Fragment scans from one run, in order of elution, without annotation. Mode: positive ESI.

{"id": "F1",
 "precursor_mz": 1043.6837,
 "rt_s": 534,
 "mz": [104.105, 184.070, 522.346, 523.350, 524.349, 1043.686],
 "abundance": [13, 23, 100, 27, 5, 12]}

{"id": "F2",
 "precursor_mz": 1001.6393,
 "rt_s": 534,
 "mz": [104.105, 184.070, 480.336, 504.336, 522.346, 523.350, 524.352],
 "abundance": [9, 21, 12, 6, 100, 30, 4]}

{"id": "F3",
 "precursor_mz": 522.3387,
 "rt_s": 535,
 "mz": [104.103, 124.995, 184.068, 185.069, 339.276, 504.326, 522.336],
 "abundance": [24, 8, 100, 7, 5, 4, 21]}

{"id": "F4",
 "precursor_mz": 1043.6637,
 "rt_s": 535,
 "mz": [104.103, 184.066, 504.326, 522.335, 523.338, 524.340, 544.315, 1043.664],
 "abundance": [19, 25, 5, 100, 31, 7, 4, 11]}

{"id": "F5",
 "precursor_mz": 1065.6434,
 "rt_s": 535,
 "mz": [104.103, 184.065, 485.247, 486.247, 496.321, 522.334, 544.315, 545.318, 546.322, 1065.639],
 "abundance": [24, 10, 38, 10, 5, 16, 100, 30, 9, 18]}

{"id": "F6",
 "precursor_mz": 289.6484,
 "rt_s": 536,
 "mz": [104.103, 124.994, 136.922, 181.016, 184.066, 214.932, 237.984, 255.994, 257.998, 268.995],
 "abundance": [69, 40, 36, 37, 100, 41, 35, 73, 43, 42]}

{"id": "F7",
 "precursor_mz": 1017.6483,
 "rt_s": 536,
 "mz": [104.103, 129.096, 184.066, 496.321, 497.324, 504.323, 522.335, 523.339, 524.335, 1017.647],
 "abundance": [39, 8, 70, 94, 31, 9, 100, 32, 10, 39]}

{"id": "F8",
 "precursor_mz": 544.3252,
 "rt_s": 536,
 "mz": [104.105, 146.978, 184.069, 339.281, 340.285, 485.252, 486.257, 487.258, 544.324],
 "abundance": [33, 22, 17, 20, 6, 100, 30, 5, 14]}

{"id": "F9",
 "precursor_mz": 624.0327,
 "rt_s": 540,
 "mz": [477.988, 540.005, 558.015, 622.029],
 "abundance": [5, 12, 4, 100]}

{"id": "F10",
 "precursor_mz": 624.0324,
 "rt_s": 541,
 "mz": [477.989, 540.005, 558.016, 622.029],
 "abundance": [6, 12, 4, 100]}

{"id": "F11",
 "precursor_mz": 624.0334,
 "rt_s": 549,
 "mz": [477.988, 540.005, 622.029],
 "abundance": [4, 11, 100]}

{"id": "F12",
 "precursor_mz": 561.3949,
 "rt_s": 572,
 "mz": [154.944, 174.924, 178.893, 226.157, 247.198, 351.942, 444.820, 478.237, 501.168, 561.395],
 "abundance": [5, 5, 5, 5, 5, 6, 5, 5, 5, 100]}

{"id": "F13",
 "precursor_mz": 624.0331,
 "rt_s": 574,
 "mz": [477.988, 540.005, 622.029],
 "abundance": [5, 13, 100]}

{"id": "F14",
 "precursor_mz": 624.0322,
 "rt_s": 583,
 "mz": [477.987, 540.006, 558.016, 622.029],
 "abundance": [5, 13, 5, 100]}

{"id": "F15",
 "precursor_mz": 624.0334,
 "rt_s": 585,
 "mz": [477.987, 540.005, 558.015, 622.029],
 "abundance": [5, 13, 4, 100]}

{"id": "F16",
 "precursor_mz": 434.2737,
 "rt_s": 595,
 "mz": [95.087, 112.999, 143.956, 158.994, 169.025, 169.061, 170.029, 199.032, 229.034, 414.277],
 "abundance": [17, 26, 9, 9, 100, 9, 10, 8, 8, 8]}

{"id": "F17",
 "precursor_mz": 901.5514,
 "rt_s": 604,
 "mz": [112.999, 120.080, 129.105, 169.025, 170.030, 265.253, 313.274, 339.288, 340.291, 433.267],
 "abundance": [18, 19, 12, 88, 9, 12, 10, 100, 21, 27]}

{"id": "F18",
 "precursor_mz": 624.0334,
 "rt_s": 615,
 "mz": [477.988, 540.005, 558.016, 622.029],
 "abundance": [6, 14, 4, 100]}

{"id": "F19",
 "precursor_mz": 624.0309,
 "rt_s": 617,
 "mz": [477.988, 540.005, 558.015, 622.028],
 "abundance": [4, 13, 4, 100]}

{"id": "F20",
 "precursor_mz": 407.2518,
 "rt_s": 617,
 "mz": [112.999, 169.025, 170.032, 173.006, 175.011, 188.008, 199.026, 303.139, 303.197, 325.277],
 "abundance": [94, 100, 10, 11, 9, 10, 9, 12, 9, 15]}

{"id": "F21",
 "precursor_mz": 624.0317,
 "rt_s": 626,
 "mz": [477.988, 540.004, 558.016, 622.029],
 "abundance": [4, 13, 4, 100]}

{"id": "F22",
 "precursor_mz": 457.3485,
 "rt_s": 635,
 "mz": [169.025, 171.029, 184.071, 191.009, 210.942, 241.018, 246.960, 342.306, 343.301, 457.348],
 "abundance": [12, 6, 6, 10, 6, 6, 6, 8, 6, 100]}

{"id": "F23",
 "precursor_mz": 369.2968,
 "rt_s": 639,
 "mz": [152.986, 170.017, 184.988, 208.925, 285.008, 287.992, 325.318, 327.278, 367.184, 369.295],
 "abundance": [10, 10, 9, 10, 9, 9, 13, 10, 12, 100]}

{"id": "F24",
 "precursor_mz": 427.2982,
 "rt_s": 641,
 "mz": [112.999, 165.018, 169.023, 184.071, 185.010, 189.007, 313.272, 314.275, 324.280, 427.300],
 "abundance": [29, 21, 54, 21, 38, 26, 23, 19, 19, 100]}

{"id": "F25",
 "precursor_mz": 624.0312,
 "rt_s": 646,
 "mz": [477.987, 540.006, 622.029],
 "abundance": [4, 13, 100]}

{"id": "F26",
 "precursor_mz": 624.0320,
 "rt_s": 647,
 "mz": [477.988, 540.005, 558.015, 622.029],
 "abundance": [5, 12, 4, 100]}

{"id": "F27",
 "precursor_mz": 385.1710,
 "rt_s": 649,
 "mz": [140.986, 154.999, 164.999, 167.001, 170.996, 176.995, 177.022, 189.007, 191.004, 200.996],
 "abundance": [75, 100, 58, 67, 78, 68, 68, 84, 72, 55]}

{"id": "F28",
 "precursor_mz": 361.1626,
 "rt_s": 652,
 "mz": [130.998, 148.986, 153.018, 154.999, 157.012, 164.995, 167.000, 169.011, 185.008, 189.004],
 "abundance": [69, 76, 70, 89, 76, 100, 85, 82, 73, 79]}

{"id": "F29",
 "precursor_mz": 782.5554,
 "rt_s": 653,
 "mz": [146.979, 184.071, 343.190, 597.479, 599.492, 600.496, 723.482, 724.490, 780.542, 782.555],
 "abundance": [62, 100, 12, 15, 28, 12, 23, 10, 18, 40]}

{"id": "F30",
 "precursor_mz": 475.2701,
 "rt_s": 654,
 "mz": [134.979, 209.015, 251.040, 307.102, 341.297, 342.299, 343.186, 363.161, 381.286, 475.269],
 "abundance": [28, 15, 22, 13, 59, 19, 13, 11, 9, 100]}

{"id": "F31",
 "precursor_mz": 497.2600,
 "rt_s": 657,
 "mz": [104.108, 156.961, 184.071, 191.017, 341.307, 402.248, 441.204, 465.230, 466.239, 497.261],
 "abundance": [25, 84, 21, 21, 19, 16, 42, 54, 29, 100]}

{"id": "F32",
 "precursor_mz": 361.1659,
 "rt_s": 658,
 "mz": [140.985, 148.989, 150.979, 154.999, 163.003, 166.999, 169.014, 170.993, 185.010, 223.026],
 "abundance": [84, 62, 52, 100, 56, 62, 58, 54, 64, 60]}

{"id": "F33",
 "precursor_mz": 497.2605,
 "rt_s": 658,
 "mz": [115.961, 156.964, 169.027, 184.073, 212.987, 341.302, 344.191, 441.216, 465.229, 497.258],
 "abundance": [17, 31, 17, 30, 15, 23, 19, 23, 44, 100]}

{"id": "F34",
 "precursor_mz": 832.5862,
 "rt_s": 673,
 "mz": [129.102, 146.983, 184.072, 627.545, 649.519, 650.523, 773.513, 774.511, 775.518, 832.595],
 "abundance": [34, 70, 85, 42, 69, 62, 62, 80, 36, 100]}

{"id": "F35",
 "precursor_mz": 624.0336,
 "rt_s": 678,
 "mz": [477.988, 540.004, 622.029],
 "abundance": [5, 13, 100]}

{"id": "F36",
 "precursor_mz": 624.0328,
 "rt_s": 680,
 "mz": [477.988, 540.005, 558.016, 622.029],
 "abundance": [6, 13, 4, 100]}

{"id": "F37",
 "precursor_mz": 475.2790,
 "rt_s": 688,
 "mz": [134.982, 191.011, 192.893, 209.017, 251.048, 307.106, 341.301, 363.171, 431.151, 473.268],
 "abundance": [100, 26, 29, 47, 92, 59, 83, 95, 26, 29]}

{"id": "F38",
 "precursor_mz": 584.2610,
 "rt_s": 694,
 "mz": [286.130, 297.122, 299.138, 300.141, 301.145, 584.260],
 "abundance": [22, 6, 100, 21, 5, 5]}

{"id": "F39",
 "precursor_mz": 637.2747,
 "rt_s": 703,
 "mz": [147.109, 296.104, 337.009, 393.069, 469.093, 525.155, 526.158, 581.215, 582.220, 637.275],
 "abundance": [22, 6, 44, 47, 16, 46, 23, 100, 39, 35]}

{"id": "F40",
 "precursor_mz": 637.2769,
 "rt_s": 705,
 "mz": [147.109, 337.008, 393.069, 394.069, 469.095, 525.157, 526.158, 581.216, 582.222, 637.278],
 "abundance": [15, 56, 53, 17, 10, 48, 21, 100, 33, 41]}

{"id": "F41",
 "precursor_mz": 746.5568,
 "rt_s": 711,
 "mz": [138.050, 184.069, 185.068, 265.248, 308.287, 339.282, 389.265, 605.539, 606.541, 744.573],
 "abundance": [10, 100, 8, 12, 10, 7, 8, 36, 16, 7]}

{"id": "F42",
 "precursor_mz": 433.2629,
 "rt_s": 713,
 "mz": [59.989, 112.998, 158.991, 169.022, 173.006, 184.071, 189.003, 191.004, 193.009, 329.170],
 "abundance": [9, 32, 9, 100, 10, 10, 13, 16, 9, 9]}

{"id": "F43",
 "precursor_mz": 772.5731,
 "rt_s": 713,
 "mz": [146.979, 184.069, 185.073, 339.284, 344.290, 588.985, 591.517, 631.557, 770.419, 772.565],
 "abundance": [11, 100, 10, 10, 5, 6, 9, 7, 5, 15]}

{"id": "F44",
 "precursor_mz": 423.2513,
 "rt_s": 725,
 "mz": [158.995, 170.995, 173.008, 174.990, 184.984, 185.009, 189.005, 199.000, 341.197, 359.207],
 "abundance": [94, 67, 68, 100, 50, 64, 92, 61, 73, 41]}

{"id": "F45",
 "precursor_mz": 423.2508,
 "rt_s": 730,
 "mz": [158.994, 170.995, 173.009, 174.990, 184.984, 185.011, 187.003, 189.003, 199.001, 359.209],
 "abundance": [77, 66, 100, 95, 62, 55, 56, 73, 58, 57]}

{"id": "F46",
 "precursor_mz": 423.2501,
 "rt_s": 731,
 "mz": [156.980, 170.995, 173.008, 174.989, 177.002, 185.011, 189.004, 198.998, 199.025, 341.196],
 "abundance": [52, 54, 81, 100, 74, 99, 64, 63, 63, 64]}

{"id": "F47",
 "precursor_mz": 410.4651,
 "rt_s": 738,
 "mz": [163.015, 169.028, 173.007, 176.978, 184.072, 184.992, 189.016, 198.061, 242.278, 410.466],
 "abundance": [13, 19, 17, 13, 17, 21, 18, 18, 22, 100]}

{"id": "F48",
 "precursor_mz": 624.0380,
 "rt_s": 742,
 "mz": [477.994, 540.010, 558.020, 622.035],
 "abundance": [5, 13, 4, 100]}

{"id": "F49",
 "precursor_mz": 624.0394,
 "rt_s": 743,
 "mz": [477.994, 540.011, 622.036],
 "abundance": [5, 13, 100]}

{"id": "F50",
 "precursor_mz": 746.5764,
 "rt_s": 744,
 "mz": [129.105, 137.131, 184.075, 185.077, 267.275, 308.295, 339.289, 605.552, 606.557, 607.560],
 "abundance": [5, 7, 100, 7, 7, 11, 7, 51, 15, 11]}

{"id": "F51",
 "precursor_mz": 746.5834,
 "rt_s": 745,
 "mz": [125.001, 184.077, 184.112, 265.259, 282.109, 339.293, 341.311, 605.561, 606.565, 607.563],
 "abundance": [5, 100, 6, 5, 5, 7, 6, 29, 22, 6]}

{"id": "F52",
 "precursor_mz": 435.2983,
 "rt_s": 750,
 "mz": [113.002, 127.993, 143.002, 169.031, 196.984, 221.151, 279.967, 306.000, 319.946, 347.857],
 "abundance": [60, 12, 21, 100, 14, 12, 13, 12, 14, 15]}

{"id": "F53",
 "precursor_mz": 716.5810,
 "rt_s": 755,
 "mz": [184.077, 252.271, 264.274, 265.277, 282.283, 506.503, 518.506, 519.510, 536.510, 537.516],
 "abundance": [35, 26, 100, 18, 12, 14, 21, 10, 19, 9]}

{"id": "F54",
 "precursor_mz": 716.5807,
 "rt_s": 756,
 "mz": [184.077, 252.274, 264.274, 265.277, 282.286, 506.505, 518.506, 536.517, 537.517, 698.568],
 "abundance": [14, 28, 100, 30, 15, 7, 30, 14, 10, 7]}

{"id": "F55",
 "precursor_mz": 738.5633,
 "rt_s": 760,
 "mz": [184.077, 185.081, 197.069, 304.120, 353.215, 464.375, 576.511, 667.587, 735.584, 738.563],
 "abundance": [63, 16, 6, 6, 6, 5, 6, 6, 8, 100]}

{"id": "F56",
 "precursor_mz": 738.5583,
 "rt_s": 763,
 "mz": [98.989, 168.063, 184.076, 185.079, 186.084, 504.346, 559.502, 592.279, 735.577, 738.560],
 "abundance": [8, 7, 100, 17, 11, 10, 8, 7, 11, 85]}

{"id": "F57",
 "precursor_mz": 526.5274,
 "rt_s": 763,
 "mz": [252.273, 270.284, 271.284, 282.281, 283.286, 300.295, 359.985, 379.759, 414.398, 526.525],
 "abundance": [31, 30, 19, 67, 35, 100, 14, 14, 14, 20]}

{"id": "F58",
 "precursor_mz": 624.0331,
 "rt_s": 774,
 "mz": [477.988, 540.006, 558.014, 622.029],
 "abundance": [6, 13, 5, 100]}

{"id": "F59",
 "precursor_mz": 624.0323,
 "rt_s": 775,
 "mz": [477.989, 540.005, 622.029],
 "abundance": [5, 13, 100]}

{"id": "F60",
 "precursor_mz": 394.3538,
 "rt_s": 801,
 "mz": [106.066, 133.089, 134.099, 135.102, 322.258, 323.265, 324.268, 394.353],
 "abundance": [1, 1, 15, 3, 1, 4, 1, 100]}

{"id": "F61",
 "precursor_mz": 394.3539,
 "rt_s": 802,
 "mz": [106.066, 134.099, 135.103, 322.257, 323.265, 324.269, 394.354],
 "abundance": [1, 19, 1, 2, 4, 1, 100]}

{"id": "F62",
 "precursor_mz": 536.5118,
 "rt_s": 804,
 "mz": [250.256, 256.265, 262.257, 263.262, 264.271, 265.273, 280.268, 518.491],
 "abundance": [19, 4, 100, 19, 14, 5, 12, 6]}

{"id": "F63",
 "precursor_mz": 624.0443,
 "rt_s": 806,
 "mz": [477.997, 540.016, 558.025, 622.041],
 "abundance": [5, 11, 4, 100]}

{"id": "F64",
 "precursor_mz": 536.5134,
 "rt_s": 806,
 "mz": [250.256, 251.257, 262.258, 263.260, 264.271, 265.277, 280.269, 281.271, 282.278, 518.503],
 "abundance": [15, 5, 100, 11, 15, 5, 14, 6, 5, 5]}

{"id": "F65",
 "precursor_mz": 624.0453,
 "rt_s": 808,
 "mz": [477.998, 540.016, 558.028, 622.041],
 "abundance": [6, 10, 4, 100]}

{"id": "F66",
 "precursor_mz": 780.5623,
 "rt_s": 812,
 "mz": [146.984, 184.076, 185.078, 575.515, 597.490, 598.494, 599.505, 721.497, 722.486, 780.562],
 "abundance": [37, 100, 5, 11, 32, 10, 4, 6, 10, 30]}

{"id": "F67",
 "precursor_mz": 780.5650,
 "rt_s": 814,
 "mz": [146.983, 184.076, 185.080, 575.513, 576.518, 597.494, 598.500, 721.493, 722.500, 780.564],
 "abundance": [40, 100, 10, 16, 10, 20, 9, 18, 11, 24]}

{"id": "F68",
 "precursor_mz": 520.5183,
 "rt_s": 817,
 "mz": [110.029, 184.077, 184.896, 250.256, 252.271, 264.274, 265.278, 282.282, 283.284, 517.457],
 "abundance": [6, 7, 6, 29, 19, 100, 31, 24, 7, 7]}

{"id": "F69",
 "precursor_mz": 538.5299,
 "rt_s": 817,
 "mz": [252.274, 264.274, 265.277, 282.285, 283.288, 520.519],
 "abundance": [11, 100, 22, 19, 4, 4]}

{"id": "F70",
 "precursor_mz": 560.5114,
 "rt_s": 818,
 "mz": [132.997, 185.998, 264.274, 266.960, 272.247, 351.801, 482.318, 499.303, 557.273, 560.512],
 "abundance": [7, 8, 9, 8, 7, 8, 8, 7, 9, 100]}

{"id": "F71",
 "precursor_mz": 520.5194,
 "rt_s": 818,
 "mz": [250.258, 252.273, 264.274, 265.277, 282.285, 283.288],
 "abundance": [12, 17, 100, 28, 19, 10]}

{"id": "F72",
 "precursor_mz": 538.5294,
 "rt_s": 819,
 "mz": [252.274, 264.274, 265.277, 282.285, 283.287],
 "abundance": [12, 100, 20, 15, 4]}

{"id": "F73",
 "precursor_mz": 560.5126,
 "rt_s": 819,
 "mz": [158.968, 185.893, 265.280, 276.036, 277.170, 395.244, 399.059, 447.156, 557.553, 560.510],
 "abundance": [4, 3, 4, 4, 4, 5, 4, 5, 4, 100]}

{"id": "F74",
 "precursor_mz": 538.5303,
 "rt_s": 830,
 "mz": [252.274, 256.269, 264.274, 265.277, 282.285, 283.290, 522.532],
 "abundance": [11, 4, 100, 19, 15, 5, 5]}

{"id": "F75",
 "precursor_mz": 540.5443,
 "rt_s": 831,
 "mz": [252.274, 256.269, 264.274, 265.277, 266.286, 282.285, 283.288, 284.300, 522.536],
 "abundance": [12, 6, 100, 24, 6, 15, 4, 6, 8]}

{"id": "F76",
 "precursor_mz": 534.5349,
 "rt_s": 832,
 "mz": [101.076, 118.934, 135.119, 252.275, 264.274, 265.274, 282.285, 520.523],
 "abundance": [5, 4, 6, 21, 100, 9, 22, 8]}

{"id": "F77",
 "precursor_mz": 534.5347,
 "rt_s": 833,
 "mz": [252.274, 256.276, 264.274, 282.283, 490.500, 520.518],
 "abundance": [19, 4, 100, 13, 5, 5]}

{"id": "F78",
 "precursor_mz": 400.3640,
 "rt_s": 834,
 "mz": [115.965, 184.910, 231.089, 273.111, 284.267, 311.206, 319.000, 376.943, 395.818, 400.365],
 "abundance": [13, 7, 6, 8, 7, 8, 8, 7, 8, 100]}

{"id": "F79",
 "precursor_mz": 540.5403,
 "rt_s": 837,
 "mz": [252.271, 256.267, 264.272, 265.273, 266.286, 282.281, 283.287, 284.299, 522.534],
 "abundance": [23, 6, 100, 26, 9, 18, 10, 5, 15]}

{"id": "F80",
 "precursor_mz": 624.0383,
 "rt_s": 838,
 "mz": [477.992, 540.011, 558.020, 622.035],
 "abundance": [6, 15, 5, 100]}

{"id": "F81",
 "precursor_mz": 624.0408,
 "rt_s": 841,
 "mz": [393.974, 475.996, 477.994, 540.012, 558.022, 622.036],
 "abundance": [5, 4, 6, 15, 6, 100]}

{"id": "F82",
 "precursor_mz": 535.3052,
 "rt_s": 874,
 "mz": [113.128, 155.030, 180.859, 231.103, 264.247, 299.191, 301.127, 320.119, 533.583, 535.301],
 "abundance": [14, 16, 13, 13, 13, 17, 12, 13, 12, 100]}

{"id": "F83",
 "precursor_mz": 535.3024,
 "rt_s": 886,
 "mz": [134.015, 167.071, 179.024, 187.024, 330.200, 359.197, 449.200, 477.492, 532.379, 535.303],
 "abundance": [14, 15, 18, 15, 15, 17, 16, 17, 25, 100]}

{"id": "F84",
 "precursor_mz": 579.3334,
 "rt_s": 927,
 "mz": [107.962, 154.889, 327.226, 353.823, 358.189, 373.218, 441.058, 454.212, 567.866, 579.333],
 "abundance": [13, 15, 21, 12, 12, 12, 13, 13, 14, 100]}

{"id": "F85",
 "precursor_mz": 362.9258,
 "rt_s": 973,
 "mz": [91.098, 131.060, 135.112, 151.092, 158.964, 184.884, 200.240, 226.953, 277.256, 360.306],
 "abundance": [13, 12, 11, 13, 100, 12, 12, 23, 11, 15]}

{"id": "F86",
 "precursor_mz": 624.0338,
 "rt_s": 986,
 "mz": [477.988, 540.005, 622.029],
 "abundance": [5, 11, 100]}

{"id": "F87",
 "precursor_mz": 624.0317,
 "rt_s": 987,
 "mz": [477.989, 540.004, 558.015, 622.029],
 "abundance": [5, 13, 4, 100]}

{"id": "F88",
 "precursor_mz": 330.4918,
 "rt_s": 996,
 "mz": [172.861, 190.871, 196.887, 200.867, 208.882, 218.867, 226.891, 246.863, 264.874, 282.881],
 "abundance": [34, 100, 15, 23, 45, 18, 48, 47, 50, 23]}

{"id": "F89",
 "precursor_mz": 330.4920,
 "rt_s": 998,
 "mz": [172.860, 190.871, 202.871, 208.881, 218.868, 226.892, 246.860, 254.886, 264.871, 282.881],
 "abundance": [48, 100, 41, 55, 28, 76, 25, 47, 22, 27]}

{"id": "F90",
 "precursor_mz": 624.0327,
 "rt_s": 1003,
 "mz": [477.988, 540.004, 622.029],
 "abundance": [4, 13, 100]}

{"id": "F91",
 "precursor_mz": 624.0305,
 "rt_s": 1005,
 "mz": [477.987, 540.004, 558.014, 622.029],
 "abundance": [4, 11, 4, 100]}

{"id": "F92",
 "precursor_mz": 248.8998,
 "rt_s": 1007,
 "mz": [110.977, 115.960, 124.085, 131.971, 133.970, 174.901, 181.939, 185.964, 192.913, 208.877],
 "abundance": [12, 100, 17, 13, 28, 14, 13, 12, 13, 16]}

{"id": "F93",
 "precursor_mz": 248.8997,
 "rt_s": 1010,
 "mz": [77.917, 113.962, 115.958, 124.087, 128.868, 133.969, 135.868, 169.923, 172.109, 182.970],
 "abundance": [11, 24, 100, 27, 12, 23, 11, 11, 13, 12]}

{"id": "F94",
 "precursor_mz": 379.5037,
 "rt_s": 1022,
 "mz": [115.960, 116.959, 151.988, 204.895, 227.924, 248.914, 270.834, 313.939, 331.954, 355.189],
 "abundance": [100, 19, 17, 17, 18, 16, 22, 16, 17, 16]}

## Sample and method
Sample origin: Homo sapiens
MS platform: maXis
Method: aqueous extract, maXis
Material: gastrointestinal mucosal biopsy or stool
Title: Human dataset
Tags: Human, Gastrointestinal tract
